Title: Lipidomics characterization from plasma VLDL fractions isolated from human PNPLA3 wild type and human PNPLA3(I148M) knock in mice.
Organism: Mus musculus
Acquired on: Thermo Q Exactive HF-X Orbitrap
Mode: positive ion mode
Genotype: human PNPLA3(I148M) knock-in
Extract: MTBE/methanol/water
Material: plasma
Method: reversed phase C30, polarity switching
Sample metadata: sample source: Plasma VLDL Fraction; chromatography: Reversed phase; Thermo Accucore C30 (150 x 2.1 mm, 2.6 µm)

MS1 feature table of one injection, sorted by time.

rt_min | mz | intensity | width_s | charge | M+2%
0.03 | 498.400 | 3.8e5 | 4 | - | -
0.03 | 215.114 | 3.8e5 | 4 | - | -
0.03 | 257.124 | 3.7e5 | 4 | - | -
0.03 | 331.172 | 3.6e5 | 4 | - | -
0.03 | 214.130 | 3.5e5 | 4 | - | -
0.03 | 432.281 | 3.5e5 | 4 | - | -
0.03 | 205.145 | 3.5e5 | 4 | - | -
0.03 | 336.326 | 3.3e5 | 4 | - | -
0.03 | 315.177 | 3.3e5 | 4 | - | -
0.03 | 354.337 | 3.3e5 | 4 | - | -
0.03 | 254.124 | 3.3e5 | 4 | - | -
0.03 | 476.307 | 3.3e5 | 4 | - | -
0.03 | 317.157 | 3.2e5 | 4 | - | -
0.03 | 223.119 | 3.1e5 | 4 | - | -
0.03 | 359.167 | 3.0e5 | 4 | - | -
0.03 | 457.277 | 2.9e5 | 4 | - | -
0.03 | 259.140 | 2.9e5 | 4 | - | -
0.03 | 211.093 | 2.8e5 | 4 | - | -
0.03 | 443.334 | 2.7e5 | 4 | - | -
0.03 | 243.145 | 2.6e5 | 4 | - | -
0.03 | 327.202 | 2.5e5 | 4 | - | -
0.03 | 252.145 | 2.5e5 | 4 | - | -
0.03 | 268.140 | 2.5e5 | 4 | - | -
0.03 | 253.141 | 2.4e5 | 4 | - | -
0.03 | 309.130 | 2.3e5 | 4 | - | -
0.03 | 246.101 | 2.3e5 | 4 | - | -
0.03 | 260.135 | 2.3e5 | 4 | - | -
0.03 | 371.277 | 2.2e5 | 4 | - | -
0.03 | 319.173 | 2.2e5 | 4 | - | -
0.03 | 338.342 | 2.1e5 | 4 | - | -
0.03 | 258.156 | 2.1e5 | 4 | - | -
0.03 | 333.188 | 2.0e5 | 4 | - | -
0.03 | 297.167 | 1.9e5 | 4 | - | -
0.03 | 339.178 | 1.9e5 | 4 | - | -
0.03 | 455.378 | 1.8e5 | 4 | - | -
0.03 | 266.223 | 1.8e5 | 4 | - | -
0.03 | 216.145 | 1.7e5 | 4 | - | -
0.03 | 270.156 | 1.7e5 | 4 | - | -
0.03 | 292.014 | 1.7e5 | 4 | - | -
0.03 | 303.179 | 1.6e5 | 4 | - | -
0.03 | 345.188 | 1.6e5 | 4 | - | -
0.03 | 325.162 | 1.6e5 | 4 | - | -
0.03 | 220.935 | 1.6e5 | 4 | - | -
0.03 | 257.161 | 1.5e5 | 4 | - | -
0.03 | 265.166 | 1.5e5 | 4 | - | -
0.03 | 298.274 | 1.5e5 | 4 | - | -
0.03 | 564.359 | 1.4e5 | 4 | - | -
0.89 | 290.074 | 1.2e5 | 47 | - | -
0.91 | 398.994 | 1.5e5 | 29 | - | -
1.00 | 296.045 | 2.4e5 | 7 | - | -
1.00 | 272.970 | 2.3e5 | 5 | - | -
1.00 | 256.820 | 1.6e5 | 6 | - | -
1.00 | 488.655 | 1.2e5 | 5 | - | -
1.00 | 324.077 | 1.2e5 | 4 | - | -
1.00 | 312.782 | 1.1e5 | 4 | - | -
1.00 | 501.376 | 1.1e5 | 9 | - | -
1.01 | 208.154 | 3.9e5 | 8 | - | -
1.01 | 313.996 | 3.6e5 | 6 | - | -
1.01 | 399.308 | 3.2e5 | 6 | - | -
1.01 | 388.254 | 3.0e5 | 7 | - | -
1.01 | 349.183 | 2.4e5 | 5 | - | -
1.01 | 429.319 | 2.4e5 | 8 | - | -
1.01 | 415.303 | 2.4e5 | 6 | - | -
1.01 | 275.110 | 2.3e5 | 5 | - | -
1.01 | 244.133 | 2.2e5 | 7 | - | -
1.01 | 457.350 | 2.1e5 | 5 | - | -
1.01 | 385.292 | 2.1e5 | 6 | - | -
1.01 | 487.361 | 2.0e5 | 10 | - | -
1.01 | 206.894 | 1.9e5 | 4 | - | -
1.01 | 432.280 | 1.9e5 | 13 | - | -
1.01 | 231.084 | 1.7e5 | 7 | - | -
1.01 | 314.779 | 1.6e5 | 5 | - | -
1.01 | 412.209 | 1.6e5 | 6 | - | -
1.01 | 369.297 | 1.6e5 | 13 | - | -
1.01 | 476.307 | 1.6e5 | 12 | - | -
1.01 | 241.083 | 1.4e5 | 5 | - | -
1.01 | 430.697 | 1.4e5 | 5 | - | -
1.01 | 319.136 | 1.4e5 | 13 | - | -
1.01 | 413.323 | 1.3e5 | 5 | - | -
1.01 | 432.693 | 1.3e5 | 5 | - | -
1.01 | 473.345 | 1.3e5 | 8 | - | -
1.01 | 313.235 | 1.2e5 | 15 | - | -
1.01 | 372.738 | 1.2e5 | 5 | - | -
1.01 | 208.891 | 1.2e5 | 4 | - | -
1.01 | 490.652 | 1.1e5 | 4 | - | -
1.03 | 283.175 | 3.4e5 | 15 | - | -
1.03 | 341.266 | 3.0e5 | 12 | - | -
1.03 | 218.920 | 1.5e5 | 8 | - | -
1.03 | 289.126 | 1.5e5 | 6 | - | -
1.03 | 303.141 | 1.3e5 | 6 | - | -
1.03 | 349.165 | 1.1e5 | 5 | - | -
1.03 | 203.008 | 1.1e5 | 5 | - | -
1.03 | 335.978 | 1.0e5 | 5 | - | -
1.03 | 393.209 | 9.6e4 | 5 | - | -
1.04 | 245.100 | 3.4e5 | 7 | - | -
1.04 | 425.287 | 2.2e5 | 16 | - | -
1.04 | 457.277 | 1.9e5 | 16 | - | -
1.04 | 305.139 | 1.9e5 | 6 | - | -
1.04 | 244.034 | 1.3e5 | 5 | - | -
1.04 | 388.236 | 1.1e5 | 6 | - | -
1.04 | 531.387 | 1.1e5 | 8 | - | -
1.04 | 575.414 | 9.7e4 | 7 | - | -
1.06 | 215.089 | 3.3e5 | 7 | - | -
1.06 | 275.146 | 3.2e5 | 11 | - | -
1.06 | 259.115 | 2.4e5 | 7 | - | -
1.06 | 344.210 | 1.8e5 | 6 | - | -
1.06 | 226.165 | 1.8e5 | 12 | - | -
1.06 | 263.074 | 1.5e5 | 6 | - | -
1.06 | 284.170 | 1.1e5 | 6 | - | -
1.06 | 298.186 | 1.0e5 | 11 | - | -
1.07 | 245.135 | 3.3e5 | 12 | - | -
1.07 | 240.180 | 3.1e5 | 15 | - | -
1.07 | 293.084 | 3.0e5 | 6 | - | -
1.07 | 323.095 | 2.8e5 | 7 | - | -
1.07 | 353.105 | 2.8e5 | 5 | - | -
1.07 | 257.099 | 2.7e5 | 9 | - | -
1.07 | 296.170 | 2.2e5 | 12 | - | -
1.07 | 289.162 | 1.9e5 | 15 | - | -
1.07 | 307.100 | 1.9e5 | 6 | - | -
1.07 | 277.089 | 1.8e5 | 5 | - | -
1.07 | 383.115 | 1.7e5 | 4 | - | -
1.07 | 284.207 | 1.6e5 | 15 | - | -
1.07 | 254.160 | 1.3e5 | 20 | - | -
1.07 | 270.191 | 1.3e5 | 12 | - | -
1.07 | 290.211 | 1.2e5 | 16 | - | -
1.07 | 210.134 | 1.2e5 | 17 | - | -
1.07 | 367.121 | 1.0e5 | 5 | - | -
1.07 | 247.079 | 1.0e5 | 4 | - | -
1.09 | 259.151 | 2.8e5 | 9 | - | -
1.09 | 229.105 | 2.8e5 | 11 | - | -
1.09 | 251.125 | 2.1e5 | 15 | - | -
1.09 | 209.201 | 2.1e5 | 10 | - | -
1.09 | 241.104 | 2.1e5 | 10 | - | -
1.09 | 273.131 | 1.0e5 | 12 | - | -
1.09 | 225.110 | 1.0e5 | 11 | - | -
1.09 | 269.099 | 9.6e4 | 5 | - | -
1.10 | 239.089 | 1.7e5 | 8 | - | -
1.12 | 325.162 | 1.9e5 | 14 | - | -
1.12 | 329.157 | 1.5e5 | 13 | - | -
1.12 | 288.180 | 9.5e4 | 12 | - | -
1.13 | 209.101 | 3.1e5 | 13 | - | -
1.13 | 255.120 | 2.5e5 | 8 | - | -
1.13 | 329.193 | 2.1e5 | 13 | - | -
1.13 | 283.152 | 2.0e5 | 12 | - | -
1.13 | 271.115 | 1.9e5 | 9 | - | -
1.13 | 287.146 | 1.8e5 | 15 | - | -
1.13 | 272.155 | 1.7e5 | 11 | - | -
1.13 | 222.147 | 1.7e5 | 10 | - | -
1.13 | 311.146 | 1.7e5 | 14 | - | -
1.13 | 323.146 | 1.5e5 | 13 | - | -
1.13 | 235.130 | 1.5e5 | 19 | - | -
1.13 | 307.151 | 1.5e5 | 13 | - | -
1.13 | 238.165 | 1.4e5 | 12 | - | -
1.13 | 267.120 | 1.4e5 | 12 | - | -
1.13 | 244.154 | 1.3e5 | 14 | - | -
1.13 | 241.143 | 1.1e5 | 12 | - | -
1.13 | 224.935 | 9.8e4 | 7 | - | -
1.15 | 243.156 | 2.8e5 | 12 | - | -
1.15 | 265.141 | 2.7e5 | 10 | - | -
1.15 | 268.212 | 2.0e5 | 11 | - | -
1.15 | 258.170 | 1.6e5 | 11 | - | -
1.15 | 250.165 | 1.6e5 | 13 | - | -
1.15 | 228.159 | 1.3e5 | 15 | - | -
1.15 | 293.136 | 1.2e5 | 9 | - | -
1.15 | 253.128 | 1.2e5 | 17 | - | -
1.15 | 223.133 | 1.2e5 | 4 | - | -
1.15 | 299.147 | 1.1e5 | 11 | - | -
1.15 | 269.209 | 9.8e4 | 15 | - | -
1.16 | 210.170 | 2.8e5 | 12 | - | -
1.16 | 309.227 | 2.4e5 | 11 | - | -
1.16 | 295.159 | 2.3e5 | 8 | - | -
1.16 | 340.136 | 2.2e5 | 9 | - | -
1.16 | 297.131 | 1.4e5 | 11 | - | -
1.16 | 242.175 | 1.4e5 | 15 | - | -
1.16 | 211.097 | 1.2e5 | 16 | - | -
1.16 | 224.150 | 1.1e5 | 16 | - | -
1.18 | 280.176 | 2.3e5 | 11 | - | -
1.18 | 313.162 | 2.1e5 | 11 | - | -
1.18 | 326.253 | 1.6e5 | 10 | - | -
1.18 | 288.217 | 1.4e5 | 14 | - | -
1.18 | 350.181 | 1.4e5 | 7 | - | -
1.18 | 384.296 | 1.3e5 | 9 | - | -
1.18 | 260.201 | 1.3e5 | 12 | - | -
1.18 | 254.138 | 1.3e5 | 11 | - | -
1.18 | 294.191 | 1.2e5 | 6 | - | -
1.18 | 575.231 | 1.2e5 | 6 | - | -
1.18 | 341.193 | 1.1e5 | 22 | - | -
1.18 | 373.220 | 1.1e5 | 9 | - | -
1.18 | 363.285 | 1.1e5 | 12 | - | -
1.19 | 293.196 | 3.3e5 | 11 | - | -
1.19 | 266.173 | 2.9e5 | 10 | - | -
1.19 | 256.154 | 2.4e5 | 13 | - | -
1.19 | 318.191 | 2.0e5 | 11 | - | -
1.19 | 279.157 | 2.0e5 | 14 | - | -
1.19 | 321.166 | 2.0e5 | 11 | - | -
1.19 | 301.162 | 1.9e5 | 13 | - | -
1.19 | 216.159 | 1.7e5 | 13 | - | -
1.19 | 284.186 | 1.7e5 | 14 | - | -
1.19 | 295.188 | 1.6e5 | 23 | - | -
1.19 | 336.202 | 1.6e5 | 11 | - | -
1.19 | 308.207 | 1.5e5 | 12 | - | -
1.19 | 327.178 | 1.5e5 | 14 | - | -
1.19 | 311.183 | 1.4e5 | 21 | - | -
1.19 | 234.185 | 1.3e5 | 10 | - | -
1.19 | 249.170 | 1.3e5 | 15 | - | -
1.19 | 227.127 | 1.1e5 | 9 | - | -
1.19 | 442.337 | 1.0e5 | 7 | - | -
1.21 | 267.157 | 3.9e5 | 11 | - | -
1.21 | 259.094 | 3.5e5 | 18 | - | -
1.21 | 251.164 | 3.0e5 | 12 | - | -
1.21 | 266.196 | 2.9e5 | 10 | - | -
1.21 | 216.196 | 2.9e5 | 11 | - | -
1.21 | 280.212 | 2.5e5 | 14 | - | -
1.21 | 287.183 | 2.4e5 | 11 | - | -
1.21 | 281.173 | 2.2e5 | 10 | - | -
1.21 | 269.172 | 2.1e5 | 22 | - | -
1.21 | 238.201 | 2.0e5 | 10 | - | -
1.21 | 227.164 | 1.8e5 | 10 | - | -
1.21 | 286.237 | 1.7e5 | 11 | - | -
1.21 | 212.164 | 1.6e5 | 13 | - | -
1.21 | 337.198 | 1.6e5 | 9 | - | -
1.21 | 293.172 | 1.6e5 | 15 | - | -
1.21 | 292.176 | 1.6e5 | 9 | - | -
1.21 | 297.167 | 1.5e5 | 15 | - | -
1.21 | 258.206 | 1.5e5 | 16 | - | -
1.21 | 306.191 | 1.5e5 | 8 | - | -
1.21 | 368.264 | 1.4e5 | 11 | - | -
1.21 | 206.118 | 1.4e5 | 10 | - | -
1.21 | 213.148 | 1.4e5 | 11 | - | -
1.21 | 272.185 | 1.3e5 | 18 | - | -
1.21 | 466.176 | 1.3e5 | 8 | - | -
1.21 | 238.178 | 1.3e5 | 9 | - | -
1.21 | 282.228 | 1.3e5 | 9 | - | -
1.21 | 260.149 | 1.3e5 | 14 | - | -
1.21 | 246.170 | 1.2e5 | 20 | - | -
1.21 | 263.162 | 1.2e5 | 14 | - | -
1.21 | 369.188 | 1.2e5 | 12 | - | -
1.21 | 235.165 | 1.2e5 | 13 | - | -
1.21 | 377.168 | 1.2e5 | 10 | - | -
1.21 | 283.189 | 1.1e5 | 16 | - | -
1.21 | 237.111 | 1.1e5 | 15 | - | -
1.21 | 345.188 | 1.1e5 | 10 | - | -
1.21 | 237.148 | 1.0e5 | 17 | - | -
1.21 | 292.212 | 1.0e5 | 12 | - | -
1.21 | 204.175 | 9.9e4 | 12 | - | -
1.22 | 257.172 | 2.5e5 | 10 | - | -
1.22 | 225.149 | 2.4e5 | 11 | - | -
1.22 | 285.167 | 2.4e5 | 15 | - | -
1.22 | 309.131 | 2.1e5 | 10 | - | -
1.22 | 265.201 | 1.9e5 | 9 | - | -
1.22 | 221.175 | 1.8e5 | 7 | - | -
1.22 | 296.243 | 1.7e5 | 9 | - | -
1.22 | 304.175 | 1.7e5 | 9 | - | -
1.22 | 290.196 | 1.4e5 | 11 | - | -
1.22 | 302.196 | 1.4e5 | 15 | - | -
1.22 | 260.186 | 1.4e5 | 16 | - | -
1.22 | 307.188 | 1.3e5 | 17 | - | -
1.22 | 206.154 | 1.3e5 | 18 | - | -
1.22 | 324.238 | 1.2e5 | 14 | - | -
1.22 | 211.169 | 1.2e5 | 14 | - | -
1.22 | 241.179 | 1.2e5 | 14 | - | -
1.22 | 378.212 | 1.1e5 | 16 | - | -
1.22 | 314.181 | 1.1e5 | 14 | - | -
1.22 | 288.196 | 1.1e5 | 6 | - | -
1.22 | 358.207 | 1.1e5 | 16 | - | -
1.22 | 221.149 | 1.1e5 | 13 | - | -
1.22 | 249.147 | 1.1e5 | 14 | - | -
1.22 | 345.204 | 1.0e5 | 14 | - | -
1.22 | 291.157 | 1.0e5 | 14 | - | -
1.22 | 308.170 | 1.0e5 | 9 | - | -
1.22 | 270.155 | 9.9e4 | 23 | - | -
1.22 | 263.149 | 9.5e4 | 9 | - | -
1.24 | 293.109 | 2.9e5 | 9 | - | -
1.24 | 223.169 | 1.7e5 | 10 | - | -
1.24 | 304.212 | 1.4e5 | 9 | - | -
1.24 | 301.198 | 1.3e5 | 8 | - | -
1.24 | 275.164 | 1.3e5 | 14 | - | -
1.24 | 253.179 | 1.2e5 | 15 | - | -
1.24 | 271.226 | 1.2e5 | 14 | - | -
1.24 | 278.154 | 1.2e5 | 10 | - | -
1.24 | 286.201 | 9.9e4 | 14 | - | -
1.24 | 308.243 | 9.6e4 | 20 | - | -
1.25 | 235.191 | 2.1e5 | 10 | - | -
1.25 | 312.180 | 1.3e5 | 16 | - | -
1.25 | 255.195 | 1.3e5 | 17 | - | -
1.25 | 318.227 | 1.0e5 | 15 | - | -
1.25 | 251.196 | 1.0e5 | 9 | - | -
1.25 | 335.220 | 9.7e4 | 16 | - | -
1.27 | 272.222 | 1.3e5 | 15 | - | -
1.27 | 357.956 | 1.2e5 | 12 | - | -
1.27 | 320.207 | 1.0e5 | 18 | - | -
1.29 | 310.235 | 1.6e5 | 13 | - | -
1.30 | 237.185 | 1.5e5 | 26 | - | -
1.30 | 242.211 | 1.3e5 | 15 | - | -
1.30 | 327.008 | 1.2e5 | 13 | - | -
1.30 | 329.005 | 1.0e5 | 14 | - | -
1.30 | 211.109 | 9.8e4 | 8 | - | -
1.33 | 436.317 | 2.6e5 | 10 | 1 | -
1.33 | 295.152 | 2.2e5 | 20 | - | -
1.33 | 421.317 | 2.0e5 | 9 | - | -
1.33 | 306.290 | 1.8e5 | 13 | - | -
1.33 | 292.190 | 1.7e5 | 11 | - | -
1.33 | 257.153 | 1.7e5 | 12 | - | -
1.33 | 340.211 | 1.4e5 | 13 | - | -
1.34 | 277.143 | 2.9e5 | 14 | - | -
1.34 | 277.201 | 2.1e5 | 9 | - | -
1.34 | 343.209 | 1.8e5 | 12 | - | -
1.34 | 321.227 | 1.3e5 | 10 | - | -
1.36 | 338.253 | 3.8e5 | 9 | 1 | -
1.36 | 229.068 | 1.7e5 | 8 | - | -
1.37 | 322.259 | 1.1e5 | 10 | - | -
1.39 | 225.196 | 2.9e5 | 8 | - | -
1.42 | 403.186 | 1.8e5 | 9 | - | -
1.43 | 353.078 | 3.2e5 | 9 | 1 | -
1.43 | 209.154 | 2.2e5 | 11 | - | -
1.43 | 285.184 | 1.1e5 | 25 | - | -
1.43 | 388.175 | 1.0e5 | 7 | - | -
1.45 | 227.200 | 1.3e5 | 11 | - | -
1.47 | 298.237 | 1.3e5 | 10 | - | -
1.47 | 307.248 | 1.2e5 | 10 | - | -
1.47 | 324.274 | 9.4e4 | 8 | - | -
1.48 | 249.130 | 1.8e5 | 7 | - | -
1.48 | 263.200 | 1.4e5 | 10 | - | -
1.48 | 387.192 | 1.1e5 | 8 | - | -
1.50 | 303.194 | 9.7e4 | 20 | - | -
1.51 | 243.084 | 1.8e5 | 8 | - | -
1.51 | 217.162 | 1.7e5 | 7 | - | -
1.51 | 242.284 | 1.3e5 | 9 | - | -
1.53 | 250.159 | 3.3e5 | 6 | - | -
1.56 | 209.190 | 1.6e5 | 9 | - | -
1.56 | 214.253 | 1.2e5 | 10 | - | -
1.56 | 270.243 | 1.2e5 | 26 | - | -
1.57 | 337.235 | 1.1e5 | 15 | - | -
1.59 | 271.169 | 3.8e5 | 10 | 1 | -
1.59 | 250.216 | 1.5e5 | 9 | - | -
1.59 | 239.200 | 9.8e4 | 16 | - | -
1.62 | 258.222 | 2.3e5 | 7 | - | -
1.62 | 268.191 | 1.7e5 | 8 | - | -
1.62 | 298.274 | 1.1e5 | 16 | - | -
1.63 | 287.200 | 1.9e5 | 11 | - | -
1.65 | 289.237 | 3.5e5 | 8 | - | -
1.65 | 289.216 | 1.5e5 | 22 | - | -
1.66 | 263.146 | 1.4e5 | 11 | - | -
1.66 | 324.253 | 1.3e5 | 11 | - | -
1.66 | 309.182 | 1.2e5 | 8 | - | -
1.68 | 307.226 | 1.7e5 | 11 | - | -
1.68 | 329.208 | 1.6e5 | 11 | - | -
1.71 | 257.099 | 1.3e5 | 9 | - | -
1.75 | 416.206 | 1.9e5 | 10 | 1 | -
1.77 | 481.195 | 9.8e4 | 7 | - | -
1.78 | 387.191 | 2.5e5 | 9 | 1 | -
1.78 | 402.227 | 1.7e5 | 10 | - | -
1.78 | 290.074 | 1.4e5 | 204 | - | -
1.78 | 417.405 | 1.4e5 | 11 | - | -
1.78 | 374.196 | 1.0e5 | 8 | - | -
1.80 | 707.283 | 1.8e5 | 9 | 1 | -
1.83 | 354.300 | 1.6e5 | 11 | - | -
1.84 | 355.235 | 3.0e5 | 9 | - | -
1.84 | 232.112 | 2.6e5 | 9 | - | -
1.84 | 331.225 | 1.3e5 | 12 | - | -
1.86 | 211.110 | 2.9e5 | 9 | - | -
1.86 | 289.154 | 1.7e5 | 10 | - | -
1.86 | 273.221 | 1.4e5 | 13 | - | -
1.87 | 311.209 | 2.8e5 | 9 | - | -
1.87 | 326.269 | 2.7e5 | 11 | 1 | -
1.89 | 309.242 | 3.1e5 | 11 | 1 | -
1.89 | 330.180 | 1.8e5 | 10 | - | -
1.89 | 313.143 | 1.4e5 | 11 | - | -
1.93 | 269.247 | 1.1e5 | 14 | - | -
1.95 | 316.321 | 1.7e5 | 23 | - | -
1.96 | 302.305 | 2.3e5 | 301 | - | -
1.98 | 421.233 | 1.8e5 | 10 | - | -
1.99 | 342.167 | 2.4e5 | 8 | - | -
1.99 | 380.947 | 1.2e5 | 258 | - | -
1.99 | 367.222 | 9.8e4 | 8 | - | -
2.01 | 205.086 | 2.3e5 | 10 | - | -
2.01 | 209.081 | 2.0e5 | 10 | - | -
2.01 | 317.115 | 9.8e4 | 8 | - | -
2.02 | 265.143 | 2.0e5 | 9 | - | -
2.02 | 291.253 | 1.0e5 | 53 | - | -
2.04 | 620.437 | 1.5e5 | 11 | 1 | -
2.04 | 398.994 | 1.2e5 | 153 | - | -
2.04 | 300.290 | 1.0e5 | 13 | - | -
2.04 | 664.463 | 1.0e5 | 11 | - | -
2.05 | 475.447 | 2.9e5 | 8 | 1 | -
2.05 | 576.411 | 1.8e5 | 13 | - | -
2.07 | 532.385 | 1.8e5 | 12 | 1 | -
2.11 | 488.358 | 1.7e5 | 13 | 1 | -
2.13 | 444.332 | 1.6e5 | 10 | - | -
2.14 | 528.411 | 1.1e5 | 13 | - | -
2.17 | 484.385 | 2.0e5 | 12 | - | -
2.17 | 400.306 | 1.2e5 | 10 | - | -
2.19 | 440.358 | 2.0e5 | 12 | 1 | -
2.19 | 396.332 | 1.8e5 | 10 | - | -
2.19 | 308.279 | 1.2e5 | 28 | - | -
2.22 | 501.463 | 2.7e5 | 12 | 1 | -
2.23 | 258.279 | 1.3e5 | 25 | - | -
2.23 | 577.385 | 1.1e5 | 19 | - | -
2.25 | 332.331 | 3.9e5 | 12 | 1 | -
2.26 | 445.400 | 9.9e4 | 9 | - | -
